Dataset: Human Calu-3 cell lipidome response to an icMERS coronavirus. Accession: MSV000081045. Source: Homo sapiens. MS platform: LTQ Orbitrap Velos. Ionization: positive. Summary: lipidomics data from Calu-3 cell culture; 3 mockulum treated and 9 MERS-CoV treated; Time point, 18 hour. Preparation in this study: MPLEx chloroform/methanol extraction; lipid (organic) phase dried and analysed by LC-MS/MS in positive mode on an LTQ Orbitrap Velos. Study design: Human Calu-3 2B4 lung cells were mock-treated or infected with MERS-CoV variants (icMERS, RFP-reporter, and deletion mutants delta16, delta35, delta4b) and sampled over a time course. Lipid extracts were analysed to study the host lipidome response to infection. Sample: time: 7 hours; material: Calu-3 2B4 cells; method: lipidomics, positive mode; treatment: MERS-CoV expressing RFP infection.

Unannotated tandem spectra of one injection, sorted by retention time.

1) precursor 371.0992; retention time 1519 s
strong (>30%): 195.0357 285.0092 266.9986 116.9677
medium (5-30%): 310.3098 355.0691 281.0506 299.0610 149.0447 335.2004 268.9494
weak (<5%): 268.9767 310.9972 354.3359

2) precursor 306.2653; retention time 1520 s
strong (>30%): 306.2643
medium (5-30%): 205.9334
weak (<5%): 253.7415 94.1186 289.0616 122.9956 264.2904 108.0035

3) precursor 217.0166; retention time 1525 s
strong (>30%): 199.1017 157.0938 173.0631 155.0450
medium (5-30%): 175.0535 110.9997 159.0877 158.1050 115.0032 147.1207 129.0968 198.2510 175.9137 200.1901

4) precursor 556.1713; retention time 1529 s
strong (>30%): 538.4807 539.4822 537.5020
medium (5-30%): 373.2295 371.1261 547.3787 496.4087 520.5283 415.1321 313.1629 548.0150 521.5699 287.1994 471.1492

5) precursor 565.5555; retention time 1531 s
strong (>30%): 283.2914 284.2733 282.3018
weak (<5%): 266.2389 248.2426 267.2818

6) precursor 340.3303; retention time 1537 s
strong (>30%): 322.2603 323.2613
medium (5-30%): 266.2208 269.2712 305.2210 280.2933 270.2146 312.2787 265.2393 200.1339 214.0264 286.9967 310.3090 248.1575

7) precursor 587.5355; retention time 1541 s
strong (>30%): 569.4088 531.4093 306.1658 570.5043
medium (5-30%): 530.4230 503.1376 440.3954 502.1384 552.4324 505.9942 528.2435 306.9855 532.3711 544.3303

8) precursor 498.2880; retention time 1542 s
strong (>30%): 216.9713
medium (5-30%): 480.4647 326.3706 481.4864 304.3041
weak (<5%): 440.3965 438.4078 297.2383 413.0100 366.2024 437.4482 217.8122 213.1425 479.7982

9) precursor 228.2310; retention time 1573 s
strong (>30%): 211.1456 193.1391 175.0944
medium (5-30%): 210.1432
weak (<5%): 128.1048 95.0232 88.0831 109.1276 147.0715 102.0565 97.0593 115.0614 129.0399 155.1291

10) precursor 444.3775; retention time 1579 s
strong (>30%): 311.2321 427.3014 426.3501 176.8615
medium (5-30%): 360.1169 325.3415 428.2878 384.1444 399.8468 429.1617 365.4029 339.0150 284.8690 409.0972

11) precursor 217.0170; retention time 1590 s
strong (>30%): 157.1271 199.0196 155.0569 173.0284 175.9524
medium (5-30%): 175.0358 157.9874 119.1150 189.1628 111.0339 198.1873 161.0428 129.0436 115.0274

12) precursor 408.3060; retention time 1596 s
strong (>30%): 250.1356 221.1874 266.0857 362.3141 249.0757
medium (5-30%): 390.2786 220.1212 222.1496 391.2570 406.2840 363.2889 248.0816 348.3881 408.3033

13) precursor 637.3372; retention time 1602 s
strong (>30%): 637.3414 353.1868 581.2893
medium (5-30%): 581.2150 525.2271 525.1638 165.0308 297.1242 393.0858 241.0623
weak (<5%): 337.0227 229.0990 239.0827 469.1129

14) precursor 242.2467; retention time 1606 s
strong (>30%): 224.2213 225.2490
medium (5-30%): 182.2341 87.9501 207.2069 156.2063 201.1452 199.1505 215.1844 183.2311 129.0740 165.1195 109.0833 169.1083

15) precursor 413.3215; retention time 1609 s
strong (>30%): 395.4031
medium (5-30%): 301.1690 396.2771 353.2587 355.2249 357.2613 385.2589 331.0617 328.9901 339.2509 325.2813 293.1813 219.1306 370.9620

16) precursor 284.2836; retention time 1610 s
strong (>30%): 267.2870 249.2688 266.2758
medium (5-30%): 248.2773 247.2601
weak (<5%): 228.2216 157.1424 111.0943 199.2083 137.0517 185.1187 151.1805 165.1889 150.1811

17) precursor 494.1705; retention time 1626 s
strong (>30%): 476.4566 475.3980
medium (5-30%): 340.3812 477.3888 409.1496 434.4026 435.6552 436.3982 458.2936 338.4037 135.0834 235.1475 451.4201
weak (<5%): 209.0897

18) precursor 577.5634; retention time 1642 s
strong (>30%): 296.2929 282.2639
medium (5-30%): 559.5481
weak (<5%): 279.3253 495.3614 569.2258 247.2373 560.6061 517.5023 261.2473 496.3282

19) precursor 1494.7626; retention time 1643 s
strong (>30%): 1459.8320 1473.4121 1477.5848 1231.6353 1269.6833 1476.4834 1478.6906 785.4893 569.2618 893.6724
medium (5-30%): 325.3181 459.2528 855.6237 1327.6953

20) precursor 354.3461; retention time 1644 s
strong (>30%): 103.0175 175.0324 336.2924 337.2726
medium (5-30%): 267.0247 285.0443 318.3426
weak (<5%): 296.3079 310.2130 269.0919 163.1431 226.9761 312.2685 291.3191

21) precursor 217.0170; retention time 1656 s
strong (>30%): 157.0243 173.0505 199.0421 154.9784
medium (5-30%): 176.0142 175.0323 157.9695 111.0614 129.0012 189.1824 159.1254 115.1185
weak (<5%): 173.9907 200.1090

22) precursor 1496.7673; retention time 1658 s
strong (>30%): 1367.8015 1329.7881 1479.9603 1467.7830 1113.1646 1044.6819 1380.8464 1423.7253 704.4398
medium (5-30%): 1235.6985 1327.6132 1043.5135 1385.6179 1478.7218

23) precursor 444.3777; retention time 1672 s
strong (>30%): 128.9529 311.2964 426.4325 164.9201 341.0161 195.0986
medium (5-30%): 266.9931 370.8745 273.1906 224.9144 114.9310 127.9448

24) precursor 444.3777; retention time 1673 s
strong (>30%): 426.3206 427.3830 429.2479
medium (5-30%): 384.2406 311.1714 387.0817 341.1431 359.0761 401.4080 359.9893 386.0373 398.3665 400.1920 325.3784

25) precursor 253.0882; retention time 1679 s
strong (>30%): 235.1906 211.0310 195.0276 193.0898
medium (5-30%): 196.1948 236.2667 59.0776 217.2604 169.0445 151.1208 128.9966 109.0835 179.1410 183.2343

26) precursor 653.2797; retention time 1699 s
strong (>30%): 597.2330
medium (5-30%): 369.1442 541.1485 447.2318
weak (<5%): 329.0619 385.2485

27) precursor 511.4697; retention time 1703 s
strong (>30%): 493.4018 503.0546 494.4922 451.3698 370.3929 453.2537 426.1649
medium (5-30%): 450.4685 311.3289 427.0633 454.0717 227.2170 284.3213 241.2798

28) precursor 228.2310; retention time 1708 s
strong (>30%): 211.0846 210.1057 193.1643
medium (5-30%): 128.0716 88.0542 102.1044 116.0744 182.1812 168.0324 172.1618 201.1031 151.0974 175.1335 173.0202

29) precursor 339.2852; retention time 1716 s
strong (>30%): 321.1842
medium (5-30%): 303.2867 279.1505 322.2504 95.1301 141.0959 177.1773 253.8851 123.0987 251.1255 265.3100 225.1461 109.0932 280.0203

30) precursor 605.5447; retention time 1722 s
strong (>30%): 605.5417
medium (5-30%): 265.2897 587.5287 588.4943 545.3751 247.2547 267.2899 543.4496
weak (<5%): 531.6234 521.1915 321.2583 549.5477 546.3260 589.5545

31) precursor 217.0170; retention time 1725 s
strong (>30%): 173.0156 199.1031 157.1265 155.0741
medium (5-30%): 175.0609 158.0576 115.0796 176.0600 128.9986 111.0807 189.1437 159.0565 107.1384 161.0028

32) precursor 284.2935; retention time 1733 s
strong (>30%): 267.2331 266.2339 249.2439 248.2508
weak (<5%): 247.2566 164.1686 186.1416 242.1236 88.0147 95.0622 213.1244 102.0431 111.1148 165.1624

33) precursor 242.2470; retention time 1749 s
strong (>30%): 224.1714 182.1479 225.1696
medium (5-30%): 183.1030 184.1259 116.1186 200.1325 88.0374 233.7980 206.2398 200.9948 189.2371 102.0690 164.9599

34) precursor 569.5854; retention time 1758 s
strong (>30%): 285.2974 286.3005 284.2939
medium (5-30%): 128.9534
weak (<5%): 164.9208 135.0807 142.8783

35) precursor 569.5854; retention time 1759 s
strong (>30%): 285.2927 284.2977 286.2745

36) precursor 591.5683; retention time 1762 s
strong (>30%): 307.2886 308.2547 306.2540 573.4619 574.4396
medium (5-30%): 531.3684 533.3506 507.2514 575.4316 547.1426 517.4490 506.2284 532.3434 569.8896

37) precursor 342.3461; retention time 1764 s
strong (>30%): 324.3267
medium (5-30%): 282.3120 325.2141
weak (<5%): 327.0818 243.1754 298.2182 255.0764 258.1715 254.1276 286.2945 226.8826 212.1357 246.1439 326.0651

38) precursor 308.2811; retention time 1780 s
strong (>30%): 290.1749 291.2681 164.9209 266.9864
medium (5-30%): 273.2598 249.9067 185.0816 256.8479 236.8095 234.2053 185.8409 131.0862 241.2569 244.1610

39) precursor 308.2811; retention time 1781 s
strong (>30%): 291.3029 290.2101 273.2424 267.1527
medium (5-30%): 248.2093 280.2654 249.2042 224.0622 250.1295 272.2076 292.2281 227.0252 251.1880 264.2968

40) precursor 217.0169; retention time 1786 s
strong (>30%): 157.0652 173.0674 199.0579 155.0132
medium (5-30%): 175.9352 158.0543 200.1053 111.0137 189.0393 115.0659 147.0330 175.0666 128.9835 133.0574

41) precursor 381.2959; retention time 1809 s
strong (>30%): 363.3094
medium (5-30%): 245.1400 321.3065 345.2906 339.1953 325.3571 307.2462 151.0996 267.1600
weak (<5%): 323.2642 364.3495 283.2426 253.1811 123.0336

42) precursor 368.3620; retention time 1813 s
strong (>30%): 340.4027 324.3536 350.2166
medium (5-30%): 308.2368 351.1805 286.9757 327.0749 332.3726 323.3045 309.2248 283.9733 283.1726 333.3317 307.3755

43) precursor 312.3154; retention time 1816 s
strong (>30%): 295.2407 277.2402 294.2581
medium (5-30%): 276.2513 275.3334
weak (<5%): 228.1551 241.2315 199.1230 242.1940 256.2639 150.1543 255.2361 213.2255 227.1298

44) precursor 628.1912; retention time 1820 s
strong (>30%): 371.1626 223.0762 593.2324
medium (5-30%): 445.0859 611.5288 341.3516 355.1153 610.5818 342.3057 609.8700 543.2076 297.1055 452.8586 592.0316

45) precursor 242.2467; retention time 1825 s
strong (>30%): 224.1336 225.1894 182.0364
medium (5-30%): 207.2175 128.1613 169.1391 183.0764 198.1234 200.1690 226.2157 184.1335 206.1723 205.2549 140.1768

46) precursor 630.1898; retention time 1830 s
strong (>30%): 373.1211 612.5325 595.0535 223.0662 613.3776 371.1569 545.1600 447.2638 372.1370 611.8227
medium (5-30%): 357.1058 571.9239 572.7418 546.0721

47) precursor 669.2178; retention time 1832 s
strong (>30%): 651.6326 584.3232 609.6292 611.5394 571.5904 652.4454 585.2040
medium (5-30%): 650.7240 639.3904 587.3368 295.3011 627.4624 607.6183 625.2246

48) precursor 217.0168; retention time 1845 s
strong (>30%): 156.9775 173.1195 199.1077 155.1189
medium (5-30%): 175.9880 175.1016 157.9706 111.0615 129.0932 199.8042
weak (<5%): 159.0985 89.1136 114.0059 194.0038

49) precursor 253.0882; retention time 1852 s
strong (>30%): 235.1364 195.0302 211.0739 192.8892
medium (5-30%): 236.1458 59.0842 217.2297 196.1404 168.9272 138.0947 178.1722 191.1057 153.1275 207.2183

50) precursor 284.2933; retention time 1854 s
strong (>30%): 267.2420 284.2914 266.2251 249.2201 248.2434
medium (5-30%): 247.3112
weak (<5%): 156.1410 143.1252 102.1086 157.1983 111.0645 213.2372 228.2473 135.0439

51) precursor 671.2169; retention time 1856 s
strong (>30%): 653.5011 586.2088
medium (5-30%): 611.3663 652.7211 595.6156 627.4433 573.6803 551.8549 591.0912 654.5017 467.7055 645.2108 612.6193 483.3506

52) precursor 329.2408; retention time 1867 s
strong (>30%): 252.9651 311.0582 250.9894 255.0996
medium (5-30%): 269.1732 183.0583 137.0618 197.0958 195.1189 174.9986 209.0921 122.9871 268.3039 286.9883

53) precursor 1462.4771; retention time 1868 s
strong (>30%): 1377.7831 1178.7699 1427.3278 1177.5930 1434.3385 1278.1763 1402.8851 836.6420
medium (5-30%): 1387.5543 1419.7917 1402.0350 1423.3578 1279.8962 572.3413

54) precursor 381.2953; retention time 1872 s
strong (>30%): 363.2782
medium (5-30%): 321.2321 364.3233 293.2412 307.2540 345.3533 323.2475 171.1768 151.0659 245.2357
weak (<5%): 349.3501 267.0942 265.3160 319.2253

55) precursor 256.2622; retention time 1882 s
strong (>30%): 238.1827 239.1140
medium (5-30%): 196.1318 214.1283 221.2236 102.1418 199.1457 219.1824 172.0954 115.1122 210.2038 144.1913 215.1227 220.0652

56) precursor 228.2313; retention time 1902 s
strong (>30%): 211.1283 210.1033 168.1447 170.0630 186.0454 128.1220 169.0173
medium (5-30%): 193.0787 88.0613 182.1141 102.1198 192.0794 74.0808 154.0173

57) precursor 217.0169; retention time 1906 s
strong (>30%): 157.0741 199.1526 172.9645 155.0153
medium (5-30%): 175.0871 175.9936 115.0298 189.0835 160.8278
weak (<5%): 159.0607 129.0605 133.1083 114.0692 174.0114

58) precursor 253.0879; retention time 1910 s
strong (>30%): 235.1745 194.9755 210.9940 192.9536 59.0664
medium (5-30%): 196.1469 217.1515 138.0551 225.2097 123.1043 236.2267 197.0934 176.9536 207.1145

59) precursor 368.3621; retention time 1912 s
strong (>30%): 350.2949 337.3438 351.3146 324.3182
medium (5-30%): 309.2429 310.2304 308.3615 287.0289 327.1781 307.2798 332.3748 295.0999 179.1864 340.2437

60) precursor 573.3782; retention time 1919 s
strong (>30%): 555.5242 515.4279 489.1171 556.6176 513.4357
medium (5-30%): 488.0673 529.6818 485.4425 514.4971 499.4432 494.4125 456.0895 239.1495 412.1860

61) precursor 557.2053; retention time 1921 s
strong (>30%): 540.2604 539.5775
medium (5-30%): 339.9750 183.1450 497.4196 357.2827 538.5243 499.3635 549.3670
weak (<5%): 513.0376 311.2769 522.5171 472.3129 548.4360

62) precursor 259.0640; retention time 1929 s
strong (>30%): 241.1526 217.0042 199.1077 242.1778
medium (5-30%): 149.0686 184.9965 95.1133 133.0026 230.0985 156.9143 215.1552 192.0347 72.0408 169.1887

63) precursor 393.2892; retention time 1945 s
strong (>30%): 281.1236 148.9442 149.9205 375.3073 150.9022 280.1091 113.0643
medium (5-30%): 70.9967 168.9557 279.1357 166.9270 114.0405 168.0420 335.2844

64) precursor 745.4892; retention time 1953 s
strong (>30%): 184.0728 219.1743
medium (5-30%): 463.2198 128.9534 185.0765 348.1470 465.2384 669.5022 627.3157 212.7808 299.8329 380.9437 536.0853 226.2044

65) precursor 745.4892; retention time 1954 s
strong (>30%): 219.1420
medium (5-30%): 728.6172 727.7968 184.0561 726.8445 672.4388 604.7044 599.4763
weak (<5%): 686.8805 661.2776 660.3990 463.9994 647.5941 710.3376

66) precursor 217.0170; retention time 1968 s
strong (>30%): 157.0374 199.0369 173.0638 155.0389
medium (5-30%): 158.0503 176.0088 114.9807 175.0483 142.9281
weak (<5%): 135.0353 111.0950 116.9705 201.0929 119.0936

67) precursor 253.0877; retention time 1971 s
strong (>30%): 235.1856 211.0765 195.0191 193.0121
medium (5-30%): 196.1236 59.0221 138.0714 225.2249 122.8864 175.1172 165.1009
weak (<5%): 197.1223 97.1230 151.0455

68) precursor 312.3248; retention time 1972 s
strong (>30%): 294.2083 295.2249
medium (5-30%): 277.3373 257.2276 252.2154 253.2215 269.1350 271.2516 267.1411 226.9151 238.1349 214.2583 162.9948 227.8673

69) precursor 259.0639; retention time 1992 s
strong (>30%): 241.0979 242.1013
medium (5-30%): 199.0807 200.0215 217.0105 231.0285 175.9434 185.0623 111.0840 201.2124 147.1097 217.7733 202.9692 156.9907

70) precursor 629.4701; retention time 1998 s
strong (>30%): 518.4221
medium (5-30%): 476.4930 517.4567 475.3690 611.4407 612.5351 543.6051 501.3864 571.4099 519.0304 615.5708
weak (<5%): 363.2535 544.9872 389.2102

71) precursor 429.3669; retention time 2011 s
strong (>30%): 341.0663 297.2822 318.9350
medium (5-30%): 411.4788 342.0946 174.1885 412.4386 371.0964 402.0244 386.3423 369.0779
weak (<5%): 328.7466 209.0937 355.2610

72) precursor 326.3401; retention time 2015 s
strong (>30%): 308.2350 250.9687 309.3090 267.1831
medium (5-30%): 265.9370 284.3537 290.2477 252.1880 174.9940 253.1542 280.2107 241.0398 282.2458 225.1627

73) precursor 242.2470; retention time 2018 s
strong (>30%): 225.1811 224.2088
medium (5-30%): 200.1245 182.0281 226.0256 184.1126 88.0654 207.1309 199.2484 212.1548 128.0285 131.0391 196.1154
weak (<5%): 102.0999

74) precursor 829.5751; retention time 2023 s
strong (>30%): 630.7154 811.6003 742.5297 629.9224 745.2073 793.5574 744.4612 787.1342
medium (5-30%): 768.3015 644.5858 628.6315 769.7393 812.7687 741.5049

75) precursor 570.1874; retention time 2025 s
strong (>30%): 521.0829
medium (5-30%): 373.1070 553.4800 552.4310 371.1184 372.1429
weak (<5%): 551.5780 484.9669 534.4384 519.5967 562.0594 535.4559

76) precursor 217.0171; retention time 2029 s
strong (>30%): 157.0595 199.1092 154.9644 173.0923
medium (5-30%): 175.0672 175.8997 147.0955 158.0797 110.9880 115.0874
weak (<5%): 120.9869 128.9738 143.1376 189.1624

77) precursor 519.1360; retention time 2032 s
strong (>30%): 503.1667 281.0477
medium (5-30%): 501.5209 299.0751 459.3951
weak (<5%): 461.4856 510.7598 221.0057 475.2141 483.5311 415.1508 434.1512 460.6917 437.0434

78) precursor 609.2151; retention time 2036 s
strong (>30%): 592.4432 591.5018 355.1144 551.4342 549.1980
medium (5-30%): 524.0486 590.5781 550.4362 465.5664 573.6952 565.2065 547.9088 537.0608 265.1840

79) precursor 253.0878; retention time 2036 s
strong (>30%): 168.9836 196.1690 229.9228
medium (5-30%): 108.9258 239.9183 116.9673 236.2005 138.1276 178.1590 193.0021 211.0299 195.0350 132.9628 235.1673

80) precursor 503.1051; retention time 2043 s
strong (>30%): 281.0505 149.0446 299.0611 415.0353 147.0654 326.9649
medium (5-30%): 344.9755 221.0843 341.0176 128.9530 359.0272 167.0548
weak (<5%): 239.0949 485.3768

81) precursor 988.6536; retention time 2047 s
strong (>30%): 513.3720 713.4941 313.2103
medium (5-30%): 401.2051 841.5507 255.1012
weak (<5%): 601.4313 641.4093 971.7233

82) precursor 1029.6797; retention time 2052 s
strong (>30%): 1029.6937 944.5121 987.6195 1011.5799 713.4854 971.7790 945.2569 931.3832
medium (5-30%): 969.1957 994.8624 979.8905 731.5060 920.7208 727.2007

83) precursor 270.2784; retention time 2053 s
strong (>30%): 252.2959 253.2930 207.0835
medium (5-30%): 186.0951 210.0831 238.2689 116.0610 187.0190 129.0328 212.1898 211.0857 228.0080 165.0926
weak (<5%): 149.8964

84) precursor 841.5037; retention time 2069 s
strong (>30%): 581.5556 656.7184
medium (5-30%): 823.5894 743.2630 756.5082 755.4753 786.5388 650.4890 781.5364
weak (<5%): 455.2889 824.5563 631.4581 692.7364 634.6019

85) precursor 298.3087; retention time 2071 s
strong (>30%): 298.3046 281.2065 280.2628
medium (5-30%): 263.1848 239.1726 238.2009 254.1771 262.2185 240.1867 252.2329 83.0989 256.1860
weak (<5%): 212.8649 137.1295

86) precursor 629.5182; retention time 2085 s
strong (>30%): 629.5207 517.3963 431.3359
medium (5-30%): 475.3977 543.4604
weak (<5%): 487.3983 363.2737 461.3333 614.4974 557.4756 500.4062 388.2812 444.3429 452.9733

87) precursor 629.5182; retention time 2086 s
strong (>30%): 517.4446
medium (5-30%): 431.3968 543.5331 487.4467 475.4873 629.5191 461.3719 518.4843
weak (<5%): 364.3206 476.5068

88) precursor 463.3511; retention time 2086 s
strong (>30%): 128.9533
medium (5-30%): 239.9614 438.8226 268.9781 192.8846 162.8863 95.9245 336.7912 208.8670

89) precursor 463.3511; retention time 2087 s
strong (>30%): 445.4336 446.2345
medium (5-30%): 403.2949 444.6971 427.3982 378.0343 417.0727 419.8008 405.2649 378.9857 404.3740 407.3691 454.2146 435.4615

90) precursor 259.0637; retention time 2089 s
strong (>30%): 217.1142 241.1810 242.1088 128.9841 157.0926
medium (5-30%): 199.1420 200.9470 123.1052 149.0842 147.0197 216.2355 239.1830 189.1146 203.1921

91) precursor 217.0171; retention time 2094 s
strong (>30%): 157.0117 199.0548 173.0770 155.1350
medium (5-30%): 115.0692 174.9913 175.9908 199.9794 158.0439 129.1434 111.0143
weak (<5%): 147.0968 133.0653 94.9629
